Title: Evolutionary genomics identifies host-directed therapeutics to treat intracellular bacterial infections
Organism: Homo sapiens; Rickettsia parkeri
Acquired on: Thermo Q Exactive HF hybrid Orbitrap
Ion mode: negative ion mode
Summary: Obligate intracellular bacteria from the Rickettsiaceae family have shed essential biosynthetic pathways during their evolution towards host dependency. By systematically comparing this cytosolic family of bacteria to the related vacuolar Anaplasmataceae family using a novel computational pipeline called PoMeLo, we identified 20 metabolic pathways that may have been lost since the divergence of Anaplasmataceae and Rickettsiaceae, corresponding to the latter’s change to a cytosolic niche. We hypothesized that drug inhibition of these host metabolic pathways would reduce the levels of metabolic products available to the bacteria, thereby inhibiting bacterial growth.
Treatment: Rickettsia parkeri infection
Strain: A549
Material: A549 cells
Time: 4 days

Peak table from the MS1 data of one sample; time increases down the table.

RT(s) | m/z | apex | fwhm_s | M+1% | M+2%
550 | 789.662 | 4.0e5 | 6 | 53 | -
550 | 877.665 | 3.5e5 | 12 | - | -
550 | 744.456 | 1.8e5 | 10 | - | -
550 | 301.794 | 9.7e5 | 5 | - | -
550 | 1426.777 | 2.4e5 | 5 | - | -
550 | 772.648 | 2.1e5 | 8 | - | -
550 | 766.622 | 1.8e5 | 10 | - | -
551 | 450.315 | 4.8e5 | 24 | - | -
551 | 712.488 | 1.5e6 | 8 | 105 | -
551 | 706.673 | 9.5e5 | 7 | 42 | 17
551 | 1511.960 | 2.2e5 | 9 | - | -
552 | 720.690 | 1.1e6 | 5 | 57 | 14
552 | 703.674 | 3.2e5 | 5 | 63 | -
552 | 356.746 | 3.1e5 | 7 | - | -
552 | 713.993 | 2.4e5 | 8 | - | -
552 | 356.760 | 2.3e5 | 8 | - | -
552 | 943.758 | 1.9e5 | 9 | - | -
552 | 713.491 | 6.9e5 | 7 | - | -
552 | 356.496 | 3.8e5 | 7 | - | -
552 | 356.510 | 2.7e5 | 6 | 50 | -
552 | 1427.192 | 2.7e5 | 4 | - | -
553 | 1463.932 | 2.5e5 | 5 | 94 | -
554 | 301.788 | 8.4e5 | 4 | - | -
554 | 850.472 | 5.0e5 | 5 | 46 | -
554 | 1510.959 | 2.7e5 | 5 | - | -
554 | 837.460 | 1.9e5 | 5 | - | -
554 | 1529.964 | 4.4e5 | 5 | 90 | 42
554 | 942.755 | 3.4e5 | 7 | - | -
554 | 928.740 | 2.7e5 | 9 | 53 | -
554 | 1476.997 | 8.7e5 | 12 | - | -
554 | 1532.948 | 2.2e5 | 9 | 73 | -
555 | 670.629 | 4.9e5 | 5 | 61 | 38
555 | 836.457 | 4.9e5 | 5 | - | -
555 | 853.447 | 1.6e6 | 5 | 42 | 15
556 | 1361.949 | 1.9e5 | 8 | - | -
556 | 719.668 | 6.3e5 | 6 | - | -
556 | 725.495 | 5.2e5 | 7 | 88 | -
556 | 676.661 | 3.5e5 | 6 | - | -
557 | 712.639 | 1.2e6 | 5 | 49 | 43
557 | 1409.948 | 2.8e5 | 7 | 105 | -
558 | 836.649 | 2.7e5 | 4 | 71 | 29
558 | 1555.980 | 2.1e5 | 8 | 85 | -
558 | 930.755 | 1.8e5 | 10 | - | -
559 | 1437.972 | 7.1e5 | 7 | - | -
559 | 706.488 | 3.4e5 | 6 | 83 | -
559 | 944.770 | 2.6e5 | 7 | 57 | -
559 | 863.694 | 3.6e5 | 4 | 65 | -
559 | 1517.965 | 2.5e5 | 8 | 73 | 47
559 | 918.755 | 1.8e5 | 6 | 64 | -
560 | 1435.963 | 1.5e6 | 7 | 89 | -
560 | 753.549 | 1.7e5 | 9 | - | -
561 | 1463.994 | 3.9e5 | 8 | 54 | -
561 | 507.515 | 9.8e5 | 5 | 36 | 11
561 | 369.241 | 2.2e5 | 14 | - | -
562 | 804.467 | 1.1e6 | 6 | 50 | 12
562 | 840.687 | 5.9e5 | 5 | - | -
562 | 1481.023 | 4.3e5 | 7 | - | -
562 | 1499.993 | 4.1e5 | 7 | 93 | 85
562 | 586.328 | 1.9e5 | 10 | - | -
562 | 822.615 | 1.0e6 | 9 | 71 | -
562 | 394.263 | 9.0e5 | 12 | - | -
562 | 508.350 | 6.7e5 | 10 | - | -
562 | 894.654 | 2.5e5 | 7 | - | -
562 | 626.548 | 2.4e5 | 10 | - | -
562 | 598.518 | 2.4e5 | 11 | 37 | -
562 | 633.344 | 2.2e5 | 10 | 55 | -
562 | 795.597 | 2.2e5 | 8 | 57 | 59
562 | 472.240 | 2.1e5 | 4 | - | -
562 | 561.304 | 2.0e5 | 10 | - | -
562 | 559.348 | 1.9e5 | 6 | - | -
562 | 675.391 | 3.4e5 | 11 | 59 | 28
563 | 780.568 | 9.4e5 | 9 | 54 | 26
563 | 1461.979 | 6.3e5 | 6 | 86 | -
563 | 841.690 | 3.3e5 | 6 | - | -
563 | 367.244 | 5.8e5 | 14 | - | -
563 | 824.618 | 3.1e5 | 8 | 34 | -
563 | 1359.971 | 2.0e5 | 7 | - | -
563 | 395.266 | 2.0e5 | 11 | - | -
563 | 509.352 | 2.0e5 | 12 | - | -
563 | 895.657 | 1.8e5 | 7 | 48 | -
565 | 1397.948 | 5.4e5 | 6 | 71 | -
565 | 1505.956 | 2.5e5 | 6 | 95 | 67
565 | 1349.950 | 1.9e5 | 4 | 69 | 37
566 | 1486.959 | 1.9e5 | 5 | 82 | -
567 | 1378.975 | 3.9e5 | 6 | 31 | -
567 | 1504.028 | 3.2e5 | 9 | 87 | -
567 | 700.487 | 6.9e5 | 7 | 97 | -
567 | 1466.017 | 4.0e5 | 7 | 128 | 57
567 | 350.496 | 1.9e5 | 7 | 49 | -
568 | 329.249 | 1.7e5 | 27 | - | -
568 | 1513.977 | 3.9e5 | 9 | 51 | -
569 | 763.578 | 2.3e5 | 11 | - | -
569 | 637.506 | 2.3e5 | 10 | - | -
569 | 397.226 | 2.2e5 | 7 | - | -
569 | 356.999 | 6.5e5 | 7 | 41 | -
569 | 1428.834 | 3.0e5 | 7 | - | -
570 | 357.250 | 5.9e5 | 7 | - | -
570 | 344.136 | 5.4e5 | 16 | - | -
570 | 1428.206 | 5.0e5 | 7 | 77 | -
570 | 357.014 | 4.9e5 | 7 | 37 | -
570 | 357.264 | 4.1e5 | 7 | - | -
570 | 1467.950 | 2.2e5 | 6 | - | -
570 | 708.689 | 7.2e5 | 5 | 56 | -
570 | 1427.789 | 4.7e5 | 7 | 90 | -
571 | 694.673 | 5.7e5 | 5 | 63 | 18
571 | 403.307 | 3.3e5 | 94 | - | -
571 | 1531.980 | 4.8e5 | 11 | 108 | 56
571 | 1465.945 | 3.3e5 | 7 | 72 | -
571 | 960.766 | 3.1e5 | 7 | 70 | -
571 | 946.750 | 2.1e5 | 5 | 78 | -
572 | 726.504 | 7.3e5 | 5 | 49 | -
572 | 1512.974 | 3.0e5 | 11 | - | -
573 | 301.795 | 6.5e5 | 8 | - | -
574 | 727.005 | 7.2e5 | 6 | 50 | -
574 | 986.782 | 2.8e5 | 6 | - | -
574 | 1027.844 | 2.5e5 | 5 | 66 | -
574 | 1534.962 | 2.5e5 | 11 | - | -
574 | 1491.964 | 2.1e5 | 6 | 105 | -
575 | 1538.989 | 1.9e5 | 7 | - | -
575 | 1557.999 | 3.1e5 | 7 | 82 | 56
575 | 987.785 | 1.9e5 | 6 | - | -
576 | 1390.984 | 2.4e5 | 6 | - | -
576 | 1560.976 | 2.1e5 | 6 | 67 | -
577 | 781.571 | 3.2e5 | 10 | - | -
577 | 1539.993 | 1.8e5 | 7 | - | -
577 | 301.793 | 4.8e5 | 2 | - | -
577 | 1389.980 | 2.7e5 | 7 | - | -
577 | 1415.997 | 1.2e6 | 9 | 92 | 44
578 | 1437.978 | 2.4e5 | 9 | 113 | -
579 | 1502.010 | 6.9e5 | 7 | 103 | 49
579 | 626.549 | 2.2e5 | 10 | 43 | -
579 | 768.637 | 2.9e5 | 8 | 53 | 26
579 | 1505.024 | 1.8e5 | 7 | 86 | -
579 | 720.504 | 1.8e5 | 7 | 108 | -
580 | 1463.994 | 1.2e6 | 7 | 85 | 43
580 | 1445.022 | 6.9e5 | 7 | 29 | -
580 | 633.344 | 2.4e5 | 36 | - | -
580 | 395.266 | 2.0e5 | 26 | - | -
580 | 780.568 | 5.2e5 | 22 | - | -
580 | 675.391 | 3.4e5 | 28 | 51 | -
580 | 894.653 | 2.4e5 | 10 | 73 | 35
580 | 919.604 | 1.8e5 | 7 | 82 | -
581 | 822.615 | 1.2e6 | 12 | 66 | 26
581 | 791.679 | 8.6e5 | 6 | 58 | -
581 | 794.653 | 4.6e5 | 5 | 46 | 15
581 | 774.663 | 4.0e5 | 5 | 53 | 15
581 | 561.304 | 2.4e5 | 15 | 38 | -
581 | 559.348 | 2.0e5 | 10 | 36 | -
581 | 777.663 | 8.1e5 | 6 | 62 | 14
581 | 767.634 | 2.4e5 | 5 | - | -
581 | 508.350 | 6.1e5 | 42 | 36 | -
582 | 301.794 | 3.6e5 | 2 | - | -
582 | 586.328 | 2.3e5 | 30 | - | -
583 | 751.647 | 3.5e5 | 11 | 58 | -
583 | 472.240 | 3.0e5 | 9 | 28 | -
583 | 1468.030 | 5.4e5 | 7 | 89 | 46
583 | 748.647 | 1.9e5 | 11 | 61 | -
584 | 765.663 | 4.7e5 | 11 | 63 | 17
584 | 1388.002 | 2.8e5 | 6 | 80 | -
584 | 445.260 | 2.0e5 | 10 | - | -
585 | 862.686 | 7.5e5 | 5 | - | -
586 | 701.998 | 1.9e5 | 6 | - | -
586 | 708.689 | 4.8e5 | 5 | 50 | -
586 | 863.690 | 4.6e5 | 4 | 34 | -
586 | 1510.958 | 1.9e5 | 4 | 78 | 44
587 | 1425.979 | 1.6e6 | 6 | 86 | -
587 | 722.705 | 7.0e5 | 5 | 51 | 13
587 | 705.689 | 2.2e5 | 5 | 40 | -
587 | 1451.994 | 1.6e6 | 8 | 86 | -
587 | 1533.994 | 2.6e5 | 8 | 79 | -
587 | 1507.978 | 2.4e5 | 5 | 82 | 52
587 | 878.504 | 1.9e5 | 5 | 52 | -
588 | 1536.972 | 2.5e5 | 11 | - | -
588 | 881.478 | 4.0e5 | 5 | 41 | -
588 | 714.503 | 3.2e5 | 7 | 83 | -
588 | 701.495 | 2.8e5 | 6 | - | -
590 | 301.793 | 5.4e5 | 5 | - | -
590 | 1461.044 | 2.3e5 | 7 | - | -
590 | 364.258 | 1.8e5 | 8 | - | -
590 | 727.512 | 7.5e5 | 7 | 37 | -
590 | 729.016 | 1.8e5 | 4 | - | -
591 | 364.007 | 2.0e5 | 7 | 48 | -
591 | 1493.975 | 3.1e5 | 7 | 82 | 50
592 | 1560.012 | 5.4e5 | 7 | 82 | 48
592 | 1541.005 | 3.4e5 | 8 | 87 | 43
592 | 832.499 | 3.1e5 | 5 | 54 | -
592 | 795.597 | 3.0e5 | 29 | - | -
592 | 728.013 | 5.9e5 | 7 | - | -
592 | 1537.974 | 1.8e5 | 11 | - | -
593 | 1482.042 | 9.1e5 | 8 | 84 | -
594 | 1562.989 | 3.1e5 | 9 | 87 | -
594 | 301.792 | 4.1e5 | 2 | - | -
594 | 1504.026 | 2.2e5 | 6 | 100 | -
595 | 1484.050 | 4.3e5 | 7 | 36 | -
597 | 1444.028 | 3.6e5 | 8 | 83 | -
597 | 1418.014 | 2.0e5 | 8 | 105 | 42
598 | 535.547 | 3.4e5 | 6 | 49 | -
599 | 1471.047 | 3.6e5 | 8 | - | -
600 | 1470.044 | 3.9e5 | 7 | - | -
601 | 1472.051 | 1.9e5 | 6 | 38 | -
607 | 806.628 | 2.3e5 | 56 | 51 | -
607 | 821.644 | 2.4e5 | 53 | - | -
607 | 1454.010 | 2.2e5 | 7 | 82 | -
608 | 1432.028 | 5.9e5 | 6 | 91 | 42
608 | 1480.026 | 1.8e5 | 7 | - | -
608 | 938.711 | 1.8e5 | 9 | 60 | -
608 | 805.625 | 3.9e5 | 53 | - | -
609 | 1458.043 | 6.0e5 | 7 | 77 | 40
609 | 964.727 | 1.8e5 | 9 | 81 | 34
609 | 1484.059 | 3.2e5 | 7 | - | -
611 | 1485.063 | 3.2e5 | 6 | 54 | 19
611 | 767.679 | 2.0e5 | 5 | 57 | -
613 | 793.695 | 4.7e5 | 6 | 52 | -
613 | 776.679 | 2.0e5 | 5 | - | -
614 | 779.679 | 4.2e5 | 6 | 55 | -
617 | 862.789 | 1.8e5 | 5 | 82 | -
620 | 447.271 | 1.9e5 | 11 | - | -
621 | 350.126 | 1.8e5 | 29 | - | -
623 | 223.984 | 2.2e5 | 15 | - | -
623 | 968.671 | 1.9e5 | 29 | - | -
623 | 890.711 | 1.8e5 | 10 | - | -
624 | 850.636 | 2.4e5 | 48 | - | -
626 | 862.789 | 1.9e5 | 5 | 57 | -
627 | 1109.923 | 2.7e5 | 6 | 73 | -
627 | 1095.907 | 1.9e5 | 6 | 75 | -
627 | 1135.939 | 1.8e5 | 4 | 76 | -
628 | 916.725 | 1.8e5 | 10 | - | -
628 | 563.578 | 1.9e5 | 6 | - | -
630 | 419.240 | 2.0e5 | 29 | - | -
630 | 939.724 | 2.4e5 | 6 | - | -
630 | 940.727 | 2.3e5 | 5 | 70 | -
631 | 966.743 | 5.0e5 | 7 | 72 | -
632 | 965.740 | 2.5e5 | 7 | - | -
632 | 992.758 | 4.4e5 | 7 | 74 | -
637 | 410.162 | 2.5e5 | 38 | - | -
639 | 243.953 | 2.4e5 | 46 | - | -
641 | 849.634 | 3.7e5 | 39 | - | -
641 | 396.146 | 3.1e5 | 40 | - | -
641 | 969.760 | 2.5e5 | 11 | - | -
642 | 942.743 | 3.1e5 | 7 | 82 | -
642 | 835.619 | 2.1e5 | 39 | - | -
643 | 331.267 | 6.6e5 | 121 | - | -
643 | 968.758 | 4.1e5 | 11 | - | -
643 | 426.982 | 3.1e5 | 17 | - | -
643 | 941.738 | 2.0e5 | 6 | - | -
644 | 379.157 | 4.6e5 | 90 | - | -
644 | 262.976 | 2.4e5 | 9 | - | -
644 | 967.755 | 2.1e5 | 11 | - | -
646 | 387.027 | 2.8e5 | 13 | - | -
647 | 361.164 | 3.5e5 | 13 | - | -
647 | 421.300 | 2.1e5 | 9 | - | -
647 | 407.284 | 2.0e5 | 10 | - | -
647 | 994.774 | 3.5e5 | 17 | 65 | -
647 | 268.117 | 2.2e5 | 9 | - | -
647 | 865.708 | 2.0e5 | 6 | 67 | -
648 | 445.261 | 4.3e5 | 22 | - | -
648 | 399.190 | 2.9e5 | 9 | - | -
648 | 919.747 | 2.7e5 | 7 | - | -
648 | 980.889 | 2.0e5 | 5 | 61 | -
649 | 892.728 | 3.1e5 | 9 | 71 | -
649 | 891.725 | 2.8e5 | 9 | - | -
650 | 901.753 | 2.0e5 | 6 | - | -
650 | 918.744 | 5.4e5 | 9 | - | -
650 | 917.740 | 2.3e5 | 9 | - | -
650 | 1137.954 | 1.9e5 | 8 | 95 | -
651 | 1097.923 | 2.0e5 | 6 | - | -
651 | 1111.938 | 2.0e5 | 6 | - | -
652 | 472.240 | 3.8e5 | 23 | - | -
652 | 301.794 | 1.7e5 | 8 | - | -
652 | 1112.941 | 1.8e5 | 4 | - | -
653 | 944.758 | 3.7e5 | 15 | - | -
654 | 945.760 | 2.7e5 | 13 | - | -
655 | 877.665 | 5.4e5 | 70 | 75 | -
655 | 350.126 | 2.0e5 | 17 | - | -
655 | 1020.789 | 1.9e5 | 17 | - | -
659 | 943.754 | 1.8e5 | 9 | - | -
660 | 970.774 | 5.1e5 | 10 | 54 | -
662 | 396.146 | 2.9e5 | 16 | - | -
662 | 410.162 | 2.7e5 | 16 | - | -
662 | 243.953 | 2.6e5 | 15 | - | -
663 | 996.789 | 3.0e5 | 10 | - | -
664 | 926.748 | 1.8e5 | 6 | 59 | -
665 | 892.683 | 9.3e5 | 67 | 52 | 21
665 | 1022.805 | 2.9e5 | 6 | 76 | 26
665 | 831.658 | 2.7e5 | 69 | - | -
665 | 952.763 | 2.3e5 | 6 | 69 | -
665 | 879.667 | 2.4e5 | 22 | - | -
665 | 997.791 | 1.9e5 | 12 | 61 | -
668 | 378.154 | 1.6e6 | 12 | - | -
668 | 399.190 | 2.7e5 | 9 | - | -
669 | 903.768 | 2.4e5 | 6 | 63 | -
669 | 338.240 | 1.9e5 | 14 | - | -
669 | 310.202 | 9.2e5 | 8 | 20 | -
669 | 276.992 | 7.2e5 | 11 | - | -
669 | 920.759 | 5.8e5 | 8 | 80 | 30
669 | 323.220 | 4.5e5 | 13 | - | -
669 | 893.739 | 3.5e5 | 6 | 72 | 45
669 | 455.014 | 3.2e5 | 11 | - | -
669 | 421.300 | 3.0e5 | 6 | 39 | -
669 | 234.976 | 2.8e5 | 12 | - | -
669 | 523.001 | 2.6e5 | 9 | - | -
669 | 493.363 | 2.4e5 | 3 | - | -
669 | 409.245 | 2.4e5 | 9 | - | -
670 | 373.011 | 9.3e5 | 13 | 13 | -
670 | 344.979 | 6.3e5 | 12 | 12 | -
670 | 440.998 | 4.3e5 | 10 | - | -
670 | 469.266 | 2.8e5 | 9 | 34 | -
670 | 232.924 | 2.7e5 | 9 | - | -
670 | 262.976 | 2.6e5 | 10 | - | -
670 | 407.284 | 2.3e5 | 7 | - | -
670 | 352.978 | 2.0e5 | 4 | - | -
670 | 284.991 | 1.8e5 | 10 | - | -
670 | 291.008 | 8.6e5 | 12 | 9 | -
670 | 375.179 | 5.7e5 | 16 | - | -
670 | 351.252 | 4.9e5 | 13 | - | -
670 | 361.164 | 3.5e5 | 12 | 23 | -
670 | 379.269 | 3.1e5 | 16 | - | -
670 | 268.117 | 2.3e5 | 7 | - | -
671 | 244.065 | 5.9e5 | 10 | - | -
671 | 226.090 | 4.3e5 | 10 | - | -
671 | 363.252 | 3.6e5 | 13 | 24 | -
671 | 478.227 | 2.3e5 | 7 | - | -
671 | 349.236 | 2.3e5 | 11 | - | -
671 | 337.236 | 9.3e5 | 17 | - | -
671 | 929.784 | 3.7e5 | 6 | 65 | 33
671 | 305.023 | 3.2e5 | 11 | - | -
671 | 426.982 | 3.1e5 | 14 | - | -
671 | 508.985 | 2.5e5 | 11 | - | -
671 | 405.268 | 2.4e5 | 10 | 26 | -
671 | 254.101 | 2.0e5 | 8 | - | -
672 | 358.995 | 1.1e6 | 12 | 14 | -
672 | 365.267 | 8.3e5 | 43 | - | -
672 | 230.049 | 1.9e5 | 7 | - | -
672 | 558.329 | 1.8e5 | 13 | - | -
672 | 242.176 | 3.7e5 | 8 | - | -
672 | 262.021 | 3.0e5 | 9 | - | -
672 | 919.756 | 4.8e5 | 7 | - | -
672 | 368.242 | 3.5e5 | 19 | - | -
672 | 527.448 | 2.8e5 | 12 | - | -
672 | 340.212 | 2.1e5 | 10 | - | -
673 | 946.774 | 7.2e5 | 9 | 62 | 26
673 | 587.509 | 3.4e5 | 12 | 39 | -
673 | 301.791 | 2.3e5 | 3 | - | -
673 | 625.451 | 1.8e5 | 7 | 49 | -
674 | 379.280 | 2.6e5 | 22 | - | -
674 | 945.770 | 2.6e5 | 6 | - | -
674 | 366.271 | 2.1e5 | 17 | - | -
674 | 615.540 | 2.7e5 | 20 | - | -
674 | 433.255 | 2.2e5 | 4 | - | -
674 | 508.376 | 2.0e5 | 28 | - | -
674 | 891.681 | 1.2e6 | 68 | - | -
674 | 973.792 | 3.1e5 | 10 | - | -
674 | 832.660 | 2.1e5 | 42 | - | -
675 | 405.224 | 1.9e5 | 13 | - | -
676 | 972.789 | 4.3e5 | 11 | - | -
679 | 999.808 | 2.8e5 | 9 | 43 | -
681 | 998.805 | 4.3e5 | 8 | - | -
683 | 1024.820 | 2.6e5 | 8 | 70 | -
683 | 375.985 | 1.7e5 | 15 | - | -
691 | 921.715 | 2.3e5 | 36 | - | -
691 | 936.733 | 1.8e5 | 16 | - | -
691 | 323.220 | 2.8e5 | 15 | - | -
692 | 349.236 | 1.8e5 | 7 | - | -
692 | 935.731 | 4.7e5 | 61 | - | -
692 | 948.790 | 4.2e5 | 5 | 62 | -
693 | 974.805 | 4.4e5 | 7 | 62 | -
693 | 947.787 | 2.0e5 | 7 | - | -
695 | 1000.821 | 2.7e5 | 11 | - | -
697 | 447.271 | 1.8e5 | 30 | - | -
700 | 1026.837 | 2.7e5 | 8 | 71 | -
700 | 1052.852 | 2.2e5 | 7 | - | -
702 | 934.730 | 8.4e5 | 65 | - | -
703 | 919.712 | 5.1e5 | 57 | 79 | -
705 | 243.953 | 4.2e5 | 28 | - | -
707 | 508.350 | 4.0e5 | 28 | 42 | -
707 | 675.391 | 2.1e5 | 14 | - | -
709 | 1002.811 | 3.9e5 | 47 | - | -
709 | 472.240 | 3.9e5 | 54 | - | -
710 | 933.728 | 1.2e6 | 64 | - | -
710 | 873.705 | 2.4e5 | 60 | - | -
711 | 975.817 | 2.1e5 | 6 | - | -
711 | 323.220 | 2.9e5 | 21 | - | -
711 | 421.203 | 2.0e5 | 49 | - | -
711 | 976.928 | 2.0e5 | 6 | - | -
712 | 492.363 | 1.3e6 | 122 | - | -
712 | 393.172 | 5.4e5 | 65 | - | -
712 | 1003.837 | 3.9e5 | 3 | 32 | -
712 | 340.212 | 2.1e5 | 2 | - | -
712 | 1028.852 | 5.6e5 | 5 | 74 | -
712 | 976.821 | 3.7e5 | 5 | 68 | -
714 | 301.788 | 2.1e5 | 11 | - | -
714 | 407.188 | 4.5e5 | 54 | - | -
715 | 672.417 | 2.1e5 | 18 | - | -
716 | 609.558 | 3.0e5 | 16 | - | -
716 | 1105.886 | 2.0e5 | 10 | - | -
717 | 1054.867 | 3.8e5 | 8 | - | -
717 | 1080.882 | 2.9e5 | 6 | 76 | -
717 | 763.578 | 2.0e5 | 19 | - | -
718 | 705.554 | 4.0e5 | 26 | 58 | -
718 | 379.280 | 2.2e5 | 7 | - | -
